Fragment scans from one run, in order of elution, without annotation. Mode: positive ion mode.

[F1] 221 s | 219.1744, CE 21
200.0286:4 219.1745:100

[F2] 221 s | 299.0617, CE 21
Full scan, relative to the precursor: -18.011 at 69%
68.0369:12 79.1115:11 88.1202:11 194.0090:18 266.2065:11 282.2788:100

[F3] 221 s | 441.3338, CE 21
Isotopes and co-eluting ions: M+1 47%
90.9921:8 97.9471:7 268.0052:7 304.7020:7 418.5065:8 441.3340:100

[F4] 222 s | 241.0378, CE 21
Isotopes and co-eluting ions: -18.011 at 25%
102.1279:100 241.0382:38

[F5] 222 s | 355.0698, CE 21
73.0468:16 117.1075:7 203.0853:38 285.0099:21 318.1372:7 355.0702:100

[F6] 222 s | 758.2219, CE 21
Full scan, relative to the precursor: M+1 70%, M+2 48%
149.0448:5 167.0558:5 193.0426:3 203.0856:14 221.0841:9 225.0427:7 239.0950:6 281.0512:12 292.8355:3 299.0616:35 341.0175:6 344.9753:4 355.0691:13 359.0285:21 359.3275:3 390.2047:3 396.3707:4 415.0362:17 429.0892:15 475.0016:3 503.1063:17 758.2214:100

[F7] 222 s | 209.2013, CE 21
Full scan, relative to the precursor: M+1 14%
106.8929:2 131.0498:3 153.1275:2 191.1793:4 203.0849:11 209.2011:100

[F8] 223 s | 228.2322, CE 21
103.9179:5 164.1939:5 168.1772:6 194.8491:5 202.0774:40 203.0857:5 228.2319:100

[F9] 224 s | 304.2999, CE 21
151.8605:14 202.0779:86 203.0849:15 228.9991:13 234.9548:13 242.1873:13 304.2998:100

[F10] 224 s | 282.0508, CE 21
56.9733:20 87.8934:21 111.9731:18 154.8468:19 202.0779:100 264.2688:25 282.0521:67

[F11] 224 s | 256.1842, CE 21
194.0091:12 202.0778:10 256.1844:100

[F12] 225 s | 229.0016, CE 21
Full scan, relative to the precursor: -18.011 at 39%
64.0606:18 70.0961:16 77.0271:17 202.0779:100 203.0856:30

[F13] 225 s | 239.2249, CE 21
58.0394:9 77.0721:9 77.1018:10 88.9236:11 100.0625:11 102.1276:100 138.9747:9 142.8171:11 161.0602:9 198.8316:11 202.0777:71 214.8731:11 239.2249:13

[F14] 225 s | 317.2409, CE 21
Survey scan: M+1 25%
55.0592:37 57.9262:39 59.9081:33 98.8785:36 102.1277:100 119.0958:37 139.0356:33 149.1021:36 227.2840:37 299.1628:39

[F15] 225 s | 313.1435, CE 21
51.9339:10 64.9302:10 78.9081:10 171.7864:10 272.1494:10 281.0508:43 297.0469:20 299.0620:100

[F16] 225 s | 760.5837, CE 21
112.9343:30 117.1583:30 149.0451:39 184.0734:94 221.0843:71 225.0441:31 239.0951:36 281.0520:74 299.0616:100 300.0630:65 300.6779:29 301.0608:51 302.9291:31 344.9771:34 355.0692:52 357.0685:45 359.0291:45 361.0237:44 417.0370:53 463.9952:36 505.1066:38

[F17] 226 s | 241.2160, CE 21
55.0825:26 102.1277:56 128.9790:25 162.2073:23 163.1482:26 191.1798:46 227.0224:30 241.2163:100

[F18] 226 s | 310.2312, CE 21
72.9118:19 107.9578:13 117.1158:12 125.1072:18 186.1721:13 207.1850:35 267.9295:15 310.2310:100

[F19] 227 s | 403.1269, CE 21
50.9367:13 56.0396:13 90.9868:14 107.0674:16 130.8629:15 147.1702:15 257.9208:18 276.9866:100 279.9031:15 300.1185:15 314.8972:16 403.1268:40

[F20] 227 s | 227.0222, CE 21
74.0558:36 95.0638:38 102.1279:74 182.9111:36 215.0402:100

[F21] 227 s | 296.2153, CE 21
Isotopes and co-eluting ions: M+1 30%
58.0210:6 81.0785:5 96.9813:6 125.1075:19 125.1451:6 168.8197:6 203.0854:56 207.1857:46 268.7323:7 281.0512:20 296.2153:100

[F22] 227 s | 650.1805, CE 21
132.9590:76 209.1021:78 452.9847:100 530.4379:76

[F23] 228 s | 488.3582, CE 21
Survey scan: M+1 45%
83.8802:18 112.9554:19 203.0859:100 286.1318:27 488.3598:37

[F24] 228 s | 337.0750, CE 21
80.9479:18 140.0994:15 168.1409:13 209.1393:14 337.0750:100

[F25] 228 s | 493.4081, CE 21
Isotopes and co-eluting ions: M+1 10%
70.8991:8 74.9548:9 102.1279:25 174.8631:8 184.0734:100 290.9960:8

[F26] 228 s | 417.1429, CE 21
276.9862:16 291.0010:100 417.1426:39

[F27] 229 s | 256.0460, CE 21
194.0092:74 256.0458:100

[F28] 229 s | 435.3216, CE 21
63.9192:100 181.1437:82 188.9198:86 213.1102:77 225.0927:86 278.8056:77 298.8202:99 305.7724:76 356.9481:84

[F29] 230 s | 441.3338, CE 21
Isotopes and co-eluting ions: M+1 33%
55.9623:8 65.8816:9 82.0462:9 101.0768:9 441.3337:100

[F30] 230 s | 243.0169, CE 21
62.9935:80 65.0637:99 93.0546:91 191.1630:87 243.0167:100

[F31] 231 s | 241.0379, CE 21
60.9075:23 102.1276:32 103.9839:24 104.8514:24 130.9678:19 133.1675:21 203.0854:100 213.2448:21 228.8096:23 235.9714:23 238.8157:22

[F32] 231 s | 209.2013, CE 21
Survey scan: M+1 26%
61.9378:2 64.0023:2 74.9884:2 95.0854:3 120.1346:2 149.0235:2 191.1796:3 202.0657:3 209.2010:100

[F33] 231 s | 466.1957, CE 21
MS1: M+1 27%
67.0841:70 74.0968:100 93.8944:68 265.0437:72 402.0728:73

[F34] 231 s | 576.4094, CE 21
71.3236:18 71.6619:18 100.4798:17 113.3500:16 163.6965:18 172.4204:15 172.7991:18 203.0857:100 258.6362:18 576.4116:55

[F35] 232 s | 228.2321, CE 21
55.7663:5 141.4678:5 175.4629:5 214.1952:6 228.2321:100

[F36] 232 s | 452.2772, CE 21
84.0991:34 96.0248:47 97.1283:51 138.8493:36 177.9443:31 285.3572:37 299.2251:34 311.2582:100 410.3652:36 431.2452:35 434.8086:35 452.2756:95

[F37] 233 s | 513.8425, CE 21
86.9296:19 98.0211:21 103.9706:22 145.8668:21 203.0851:100 304.8980:23 491.1839:22

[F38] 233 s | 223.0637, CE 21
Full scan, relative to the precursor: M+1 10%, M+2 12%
59.9184:1 78.8929:2 86.0771:2 91.0420:2 149.0237:2 158.0083:2 164.9202:2 203.0852:12 207.0323:8 209.0113:2 209.0647:2 223.0636:100

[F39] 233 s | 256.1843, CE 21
194.0090:13 256.1842:100

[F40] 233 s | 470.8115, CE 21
78.9257:77 98.0945:76 183.1234:100 302.9658:88 329.2386:85

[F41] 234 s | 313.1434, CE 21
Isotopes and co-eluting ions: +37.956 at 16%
65.9747:6 67.8967:6 96.0572:7 121.1049:8 158.8807:6 203.0854:43 281.0512:37 282.2032:7 297.0456:8 299.0618:100

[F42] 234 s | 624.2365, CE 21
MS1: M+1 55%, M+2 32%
84.9713:34 142.8414:32 159.1100:33 160.0354:36 174.8948:34 185.0838:32 204.0241:34 207.0652:33 221.0847:71 239.0953:50 269.2852:39 295.1038:54 299.0628:42 401.3018:44 524.9544:41 624.2379:100

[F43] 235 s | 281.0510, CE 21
64.0832:5 82.9450:6 155.8202:6 281.0509:100

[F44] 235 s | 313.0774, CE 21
54.0814:7 101.9054:7 120.0207:6 281.0506:41 297.0459:16 299.0616:100

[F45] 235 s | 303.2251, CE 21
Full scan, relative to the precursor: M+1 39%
64.0051:15 64.9220:14 102.1278:29 202.0781:100 215.9835:13 261.3258:17

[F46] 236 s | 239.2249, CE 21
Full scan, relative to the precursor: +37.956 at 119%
50.9109:11 88.9776:11 102.1275:100 113.8787:13 151.8545:11 161.8269:11 225.0423:22

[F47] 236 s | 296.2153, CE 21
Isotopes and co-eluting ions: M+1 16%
125.1071:21 136.0491:5 157.1243:5 169.1626:5 202.0773:40 203.0820:8 207.1851:56 281.0504:32 296.2148:100

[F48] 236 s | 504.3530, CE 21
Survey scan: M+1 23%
102.1278:25 202.0775:100 203.0854:30 230.9380:14 258.8087:15 275.7039:13 290.2228:13 363.2770:15 434.9574:16

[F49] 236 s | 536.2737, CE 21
69.9346:45 80.9479:49 136.8559:40 203.0855:47 237.7492:38 266.7382:41 281.0502:54 298.0767:44 299.0618:100 503.1080:54

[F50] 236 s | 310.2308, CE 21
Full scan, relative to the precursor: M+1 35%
52.9556:11 125.1078:23 148.0221:10 150.0434:10 157.9985:11 202.0779:83 203.0853:17 207.1862:56 285.2221:12 292.6838:11 310.2313:100

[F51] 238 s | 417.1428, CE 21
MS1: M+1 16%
137.0464:6 276.9867:34 291.0017:100 309.0135:10 417.1426:66

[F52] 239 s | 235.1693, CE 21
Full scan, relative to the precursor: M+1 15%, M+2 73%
179.1067:2 235.1692:100

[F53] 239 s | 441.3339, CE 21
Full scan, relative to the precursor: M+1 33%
132.0098:8 202.9961:8 203.0854:53 285.3222:8 299.3147:8 441.3338:100

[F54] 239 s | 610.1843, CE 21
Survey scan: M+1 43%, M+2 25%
73.0469:17 107.1409:8 122.0790:8 138.9783:8 196.8016:8 221.0839:10 239.0950:8 281.0521:11 281.1957:9 299.0609:9 355.0692:69 382.9295:7 400.9843:9 447.3612:8 515.6898:8 562.6151:8 610.1846:100

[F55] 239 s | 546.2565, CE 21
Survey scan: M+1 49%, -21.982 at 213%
70.0855:4 167.9804:7 184.0732:12 334.3186:5 485.2014:6 546.2559:100

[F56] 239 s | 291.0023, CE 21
85.8746:40 124.0439:45 135.9206:46 167.8954:44 216.0691:42 243.0706:54 276.9869:100 291.0028:92

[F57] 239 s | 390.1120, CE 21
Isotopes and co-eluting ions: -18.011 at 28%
69.0664:14 87.8990:14 99.8509:15 121.9031:15 149.0236:21 183.2327:18 184.0362:14 233.2400:17 291.0013:27 292.0022:60 298.2582:16 305.0171:33 306.0177:100 323.3976:16 355.7644:15 390.1129:87

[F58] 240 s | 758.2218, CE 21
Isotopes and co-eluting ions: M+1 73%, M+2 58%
149.0452:3 167.0558:4 192.1431:3 221.0846:5 225.0428:3 239.0944:6 278.3108:2 281.0508:15 299.0618:32 341.0197:5 344.9785:3 355.0698:9 359.0292:17 391.7115:2 399.8931:2 415.0360:10 429.0887:9 479.4836:3 503.1076:11 545.0036:3 572.4429:3 758.2217:100

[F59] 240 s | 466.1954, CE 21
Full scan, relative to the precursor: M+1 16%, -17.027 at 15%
74.0963:84 159.8249:92 216.8930:82 284.6907:84 436.3780:100

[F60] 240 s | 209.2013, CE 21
80.0517:1 132.0415:2 140.0131:2 149.0238:2 191.1794:3 193.7657:2 202.0899:3 209.2011:100

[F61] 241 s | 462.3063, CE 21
58.0790:62 60.0809:100 72.8746:58 80.9477:63 165.8632:69 290.9362:57 306.2513:54 346.2682:75 373.9095:69 409.2785:64

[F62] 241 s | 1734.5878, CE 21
195.0538:89 198.9088:74 263.0601:80 298.1748:78 334.0426:84 419.1614:78 578.0456:81 598.7059:75 786.9837:76 993.8771:100 1110.7203:85 1314.6813:85

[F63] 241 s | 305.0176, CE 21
291.0027:57 305.0175:100

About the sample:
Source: Homo sapiens; human cytomegalovirus
Acquired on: Thermo Orbitrap Exploris 240
Study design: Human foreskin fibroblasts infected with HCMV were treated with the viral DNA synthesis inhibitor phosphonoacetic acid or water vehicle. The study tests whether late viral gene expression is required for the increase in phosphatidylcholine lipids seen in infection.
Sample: method: positive mode, reversed phase C18; time: 72 hours post infection; material: cultured primary fibroblast cells; treatment: HCMV infection with vehicle (water); strain: primary human foreskin fibroblasts (HFF)
Project: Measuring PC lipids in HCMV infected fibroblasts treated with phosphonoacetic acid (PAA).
